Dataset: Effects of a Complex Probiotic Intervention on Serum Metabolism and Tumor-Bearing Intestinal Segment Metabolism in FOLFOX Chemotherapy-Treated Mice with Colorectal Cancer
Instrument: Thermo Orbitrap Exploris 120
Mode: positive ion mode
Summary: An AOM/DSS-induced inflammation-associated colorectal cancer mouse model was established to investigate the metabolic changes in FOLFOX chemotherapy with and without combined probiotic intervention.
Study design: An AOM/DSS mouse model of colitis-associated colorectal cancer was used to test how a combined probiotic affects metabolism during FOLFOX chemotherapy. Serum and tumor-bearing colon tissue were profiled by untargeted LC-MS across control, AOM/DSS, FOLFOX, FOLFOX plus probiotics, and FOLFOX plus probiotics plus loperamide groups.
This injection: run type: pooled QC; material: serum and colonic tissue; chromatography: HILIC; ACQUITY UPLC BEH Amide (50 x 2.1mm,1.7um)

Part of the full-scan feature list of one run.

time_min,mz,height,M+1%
3.60,121.079,2.0e5,-
3.60,173.103,1.6e5,-
3.60,215.139,1.4e5,-
3.60,194.102,1.2e5,-
3.60,129.102,1.0e5,-
3.60,266.173,8.9e4,-
3.60,192.102,8.8e4,-
3.60,103.050,7.8e4,-
3.60,125.107,7.4e4,-
3.60,198.112,6.9e4,-
3.61,263.077,3.2e6,7
3.61,160.108,9.7e5,-
3.61,279.051,6.3e5,-
3.61,204.003,2.9e5,-
3.61,95.060,2.8e5,-
3.61,88.022,2.7e5,-
3.61,170.025,2.5e5,-
3.61,120.011,2.0e5,-
3.61,224.068,2.0e5,-
3.61,149.042,1.9e5,-
3.61,165.051,1.6e5,-
3.61,160.097,1.3e5,-
3.61,74.006,1.3e5,-
3.61,114.077,1.2e5,-
3.61,141.077,9.6e4,-
3.61,185.999,9.0e4,-
3.61,158.154,7.6e4,-
3.61,155.045,7.1e4,-
3.61,164.029,6.9e4,-
3.61,184.108,6.5e4,-
3.62,330.191,2.8e6,17
3.62,112.087,2.3e6,6
3.62,104.071,1.2e6,-
3.62,86.060,3.3e5,-
3.62,87.044,3.2e5,-
3.62,202.071,2.6e5,-
3.62,145.108,2.2e5,-
3.62,214.112,1.2e5,-
3.63,93.082,2.8e6,4
3.63,92.098,2.2e6,-
3.63,84.044,6.5e5,-
3.63,109.102,1.5e5,-
3.63,209.128,9.8e4,-
3.65,241.155,2.5e6,12
3.65,174.087,1.0e6,8
3.65,203.114,6.4e5,-
3.65,276.155,5.7e5,-
3.65,659.337,2.8e5,-
3.65,216.134,2.3e5,-
3.65,189.123,2.2e5,-
3.65,314.160,2.0e5,-
3.65,217.154,1.3e5,-
3.65,145.097,7.3e4,-
3.66,283.083,1.7e6,8
3.66,120.066,1.5e6,-
3.66,244.075,9.9e5,-
3.66,166.053,5.7e5,7
3.66,261.101,5.4e5,-
3.66,231.170,5.0e5,-
3.66,220.106,4.9e5,-
3.66,102.055,4.4e5,-
3.66,299.057,3.3e5,-
3.66,281.149,3.2e5,-
3.66,253.015,2.4e5,-
3.66,132.113,2.2e5,-
3.66,184.133,2.0e5,-
3.66,188.035,1.7e5,-
3.66,115.087,1.5e5,-
3.66,236.080,1.5e5,-
3.66,157.061,1.1e5,-
3.66,76.039,1.1e5,-
3.66,276.196,1.0e5,-
3.66,379.007,9.5e4,-
3.66,131.081,8.9e4,-
3.66,176.116,8.2e4,-
3.66,275.277,7.4e4,-
3.66,145.061,7.3e4,-
3.66,257.161,7.1e4,-
3.66,400.989,6.5e4,-
3.66,358.979,6.5e4,-
3.66,151.061,6.3e4,-
3.67,84.044,2.2e6,5
3.67,128.082,1.6e5,-
3.67,166.086,1.4e5,-
3.67,318.986,1.3e5,-
3.67,197.140,1.1e5,-
3.67,92.037,7.6e4,-
3.69,262.128,6.4e5,-
3.69,116.071,4.9e5,-
3.69,297.144,3.5e5,-
3.69,171.113,1.4e5,-
3.69,186.149,9.2e4,-
3.69,661.332,8.9e4,-
3.69,337.143,6.9e4,-
3.70,176.128,2.2e6,-
3.70,156.077,7.5e5,6
3.70,101.071,6.7e5,-
3.70,359.124,3.6e5,-
3.70,174.149,2.7e5,-
3.70,182.081,2.3e5,-
3.70,213.022,1.6e5,-
3.70,133.097,1.4e5,-
3.70,207.014,1.3e5,-
3.70,295.025,1.0e5,-
3.70,298.000,9.5e4,-
3.70,273.043,9.4e4,-
3.70,91.050,8.9e4,-
3.70,189.135,8.8e4,-
3.70,157.083,8.6e4,-
3.70,110.071,8.2e4,-
3.70,402.098,7.3e4,-
3.70,192.097,7.2e4,-
3.71,316.175,3.0e6,15
3.71,191.040,1.7e6,-
3.71,360.201,1.3e6,17
3.71,185.032,8.6e5,5
3.71,151.048,4.8e5,-
3.71,359.091,4.3e5,-
3.71,152.032,4.1e5,-
3.71,140.002,3.9e5,-
3.71,214.107,3.2e5,-
3.71,148.074,3.0e5,-
3.71,190.119,2.7e5,-
3.71,122.081,1.9e5,-
3.71,527.144,1.7e5,-
3.71,288.087,1.2e5,-
3.71,228.196,1.2e5,-
3.71,375.098,1.1e5,-
3.71,87.055,1.1e5,-
3.71,167.022,8.3e4,-
3.71,276.018,7.9e4,-
3.71,139.062,7.0e4,-
3.71,294.108,6.5e4,-
3.71,163.050,6.4e4,-
3.72,104.107,1.9e6,-
3.72,118.086,1.2e6,-
3.72,132.102,1.0e6,-
3.72,302.160,2.5e5,-
3.72,113.082,1.4e5,-
3.72,203.150,1.2e5,-
3.72,171.087,8.7e4,-
3.74,448.143,3.3e6,15
3.74,297.069,1.9e6,-
3.74,101.060,4.9e5,-
3.74,365.069,4.1e5,-
3.74,464.117,3.1e5,-
3.74,533.121,3.0e5,-
3.74,616.227,2.2e5,-
3.74,189.160,1.9e5,-
3.74,421.132,1.9e5,-
3.74,302.073,1.7e5,-
3.74,400.116,1.5e5,-
3.74,600.184,1.5e5,-
3.75,705.245,2.4e6,23
3.75,105.110,8.0e5,-
3.75,689.324,3.7e5,-
3.75,158.012,1.9e5,-
3.75,247.128,1.5e5,-
3.75,70.023,1.4e5,-
3.75,685.203,1.4e5,-
3.76,262.103,3.2e6,-
3.76,780.282,3.1e6,-
3.76,284.106,3.1e6,11
3.76,361.087,2.9e6,-
3.76,336.087,2.8e6,12
3.76,483.186,2.0e6,26
3.76,404.131,1.9e6,22
3.76,622.172,1.9e6,-
3.76,125.000,1.7e6,-
3.76,384.065,1.7e6,-
3.76,530.187,1.4e6,-
3.76,521.181,1.4e6,-
3.76,386.120,1.3e6,17
3.76,501.197,1.2e6,-
3.76,261.605,9.5e5,-
3.76,283.110,8.5e5,-
3.76,240.099,5.8e5,-
3.76,559.177,5.6e5,-
3.76,71.072,5.4e5,-
3.76,124.997,5.4e5,-
3.76,420.100,5.1e5,-
3.76,403.135,5.0e5,-
3.76,344.073,4.9e5,-
3.76,426.112,4.8e5,-
3.76,86.095,4.7e5,-
3.76,383.069,4.5e5,-
3.76,98.985,4.1e5,-
3.76,86.097,3.8e5,-
3.76,385.124,3.5e5,-
3.76,360.124,3.3e5,-
3.76,98.982,2.8e5,-
3.76,71.073,2.4e5,-
3.76,638.147,2.3e5,-
3.76,181.028,2.1e5,-
3.76,236.993,1.8e5,-
3.76,664.217,1.8e5,-
3.76,198.974,1.7e5,-
3.76,790.222,1.7e5,-
3.76,614.484,1.7e5,-
3.76,205.086,1.3e5,-
3.77,521.143,1.7e6,13
3.77,189.123,1.4e6,-
3.77,432.222,1.4e6,17
3.77,298.063,1.3e6,-
3.77,539.155,9.8e5,-
3.77,586.168,9.6e5,30
3.77,473.142,8.1e5,-
3.77,491.153,7.0e5,-
3.77,440.061,3.7e5,-
3.77,590.146,3.2e5,-
3.77,225.100,3.2e5,-
3.77,368.109,2.8e5,-
3.77,244.095,2.2e5,-
3.77,318.077,1.9e5,-
3.77,434.127,1.7e5,-
3.77,227.081,1.5e5,-
3.77,407.117,1.3e5,-
3.77,611.186,1.1e5,-
3.77,98.975,7.9e4,-
3.78,266.076,1.3e6,-
3.78,400.196,8.9e5,-
3.78,188.992,7.1e5,-
3.78,286.151,7.0e5,-
3.78,276.144,6.9e5,-
3.78,416.117,5.6e5,-
3.78,282.050,5.4e5,-
3.78,188.176,3.0e5,-
3.78,554.144,1.3e5,-
3.78,158.165,8.5e4,-
3.79,302.160,1.9e6,-
3.79,84.044,1.7e6,6
3.79,106.050,5.3e5,-
3.79,388.160,2.2e5,-
3.79,184.980,2.0e5,-
3.79,147.070,1.5e5,-
3.79,203.114,9.8e4,-
3.79,160.097,8.2e4,-
3.79,444.069,7.6e4,-
3.79,253.015,7.1e4,-
3.79,229.155,6.8e4,-
3.79,188.082,6.6e4,-
3.79,192.044,6.5e4,-
3.79,163.116,6.4e4,-
3.80,169.058,2.2e6,5
3.80,216.063,1.1e6,-
3.80,185.032,4.9e5,-
3.80,238.045,4.7e5,-
3.80,260.027,3.3e5,-
3.80,172.083,2.2e5,-
3.80,152.032,1.8e5,-
3.80,147.084,1.7e5,-
3.80,113.082,1.5e5,-
3.80,402.098,1.1e5,-
3.80,95.060,9.9e4,-
3.80,171.089,9.5e4,-
3.80,173.103,9.4e4,-
3.80,255.098,8.9e4,-
3.80,130.044,8.6e4,-
3.80,188.035,8.2e4,-
3.80,446.136,7.6e4,-
3.82,133.061,4.6e5,-
3.82,359.125,4.5e5,-
3.82,430.162,2.1e5,21
3.82,176.093,1.8e5,-
3.82,365.105,1.6e5,-
3.82,459.288,1.1e5,-
3.82,129.066,1.1e5,-
3.82,91.050,1.0e5,-
3.82,176.116,9.0e4,-
3.82,211.144,8.6e4,-
3.82,198.124,8.4e4,-
3.82,215.139,7.8e4,-
3.82,96.056,6.8e4,-
3.82,147.086,6.7e4,-
3.82,102.128,6.3e4,-
3.83,332.170,1.3e6,16
3.83,225.207,4.4e5,-
3.83,288.087,1.3e5,-
3.83,177.025,7.9e4,-
3.83,255.065,6.3e4,-
3.84,159.076,2.2e6,7
3.84,288.144,9.0e5,15
3.84,276.192,4.9e5,-
3.84,87.055,1.4e5,-
3.84,157.083,1.4e5,-
3.84,388.118,8.5e4,-
3.84,141.077,8.0e4,-
3.84,139.062,7.1e4,-
3.86,220.067,3.9e5,-
3.86,113.071,2.0e5,-
3.86,236.041,7.1e4,-
3.86,158.092,7.0e4,-
3.86,192.098,6.8e4,-
3.87,214.059,1.2e6,8
3.87,383.204,3.9e5,15
3.87,375.099,1.8e5,-
3.87,246.134,9.7e4,-
3.87,155.043,7.3e4,-
3.88,154.074,3.0e6,-
3.88,357.213,6.6e5,15
3.88,136.064,4.0e5,-
3.88,89.055,2.1e5,-
3.88,214.006,1.8e5,-
3.88,192.024,1.7e5,-
3.88,220.020,1.3e5,-
3.88,107.065,1.2e5,-
3.88,189.135,1.0e5,-
3.88,157.061,1.0e5,-
3.88,176.116,9.4e4,-
3.88,229.129,8.7e4,-
3.88,153.071,7.8e4,-
3.88,382.057,7.1e4,-
3.88,138.974,7.0e4,-
3.88,366.089,6.6e4,-
3.88,360.076,6.5e4,-
3.90,203.139,6.8e5,10
3.90,309.129,2.8e5,-
3.90,290.136,1.8e5,-
3.90,707.420,1.6e5,30
3.90,225.121,1.5e5,-
3.90,331.111,9.4e4,-
3.90,134.081,8.4e4,-
3.91,218.125,1.8e5,-
3.92,156.102,6.5e5,-
3.92,176.067,4.6e5,-
3.92,376.197,1.1e5,-
3.92,157.170,7.3e4,-
3.94,320.134,7.4e4,-
3.94,262.982,6.1e4,-
3.95,184.073,1.0e6,-
3.95,256.095,8.4e5,11
3.95,280.035,5.5e5,-
3.95,278.076,5.1e5,-
3.95,220.118,1.7e5,-
3.95,266.160,1.6e5,-
3.95,294.050,1.6e5,-
3.95,178.058,1.0e5,-
3.95,272.172,7.7e4,-
3.95,265.116,7.3e4,-
3.96,222.080,4.0e5,-
3.96,129.102,3.4e5,-
3.96,260.172,1.4e5,-
3.98,219.098,3.3e5,-
3.98,162.076,2.8e5,-
3.99,468.293,2.0e5,-
3.99,144.928,1.1e5,-
4.00,128.071,1.4e6,-
4.00,245.113,2.4e5,-
4.00,263.112,1.9e5,-
4.00,121.069,1.8e5,-
4.00,197.140,1.1e5,-
4.00,212.103,9.5e4,-
4.00,285.094,9.2e4,-
4.00,242.127,7.4e4,-
4.02,213.123,5.9e5,11
4.02,350.181,4.5e5,-
4.02,314.124,2.8e5,-
4.02,308.091,1.6e5,-
4.03,246.145,3.9e5,-
4.03,286.140,2.9e5,-
4.03,246.156,2.0e5,-
4.03,281.048,1.4e5,-
4.03,107.967,1.0e5,-
4.05,207.098,1.5e5,-
4.05,266.173,1.2e5,-
4.06,227.114,8.6e5,9
4.06,250.178,1.7e5,-
4.06,249.096,1.3e5,-
4.06,137.107,1.1e5,-
4.06,210.087,9.2e4,-
4.07,301.141,1.1e5,-
4.07,245.125,1.1e5,-
4.07,429.211,8.7e4,-
4.07,156.088,7.4e4,-
4.07,174.099,7.1e4,-
4.07,253.203,6.4e4,-
4.09,229.118,2.9e6,11
4.09,122.081,5.3e5,-
4.09,275.135,2.7e5,-
4.09,133.097,2.4e5,-
4.10,110.071,4.4e5,-
4.10,231.098,1.7e5,-
4.10,374.145,1.7e5,-
4.12,205.082,1.4e6,7
4.12,332.156,2.6e5,-
4.12,249.108,2.4e5,-
4.12,295.096,1.8e5,-
4.12,188.055,1.5e5,-
4.13,142.939,7.3e5,-
4.13,310.176,6.8e5,15
4.13,144.982,5.6e5,4
4.13,276.196,5.2e5,18
4.13,133.061,4.9e5,-
4.13,144.066,3.2e5,-
4.13,134.045,2.9e5,-
4.13,114.055,2.2e5,-
4.13,158.912,1.9e5,-
4.13,338.342,1.5e5,-
4.13,220.916,1.4e5,-
4.13,226.180,1.3e5,-
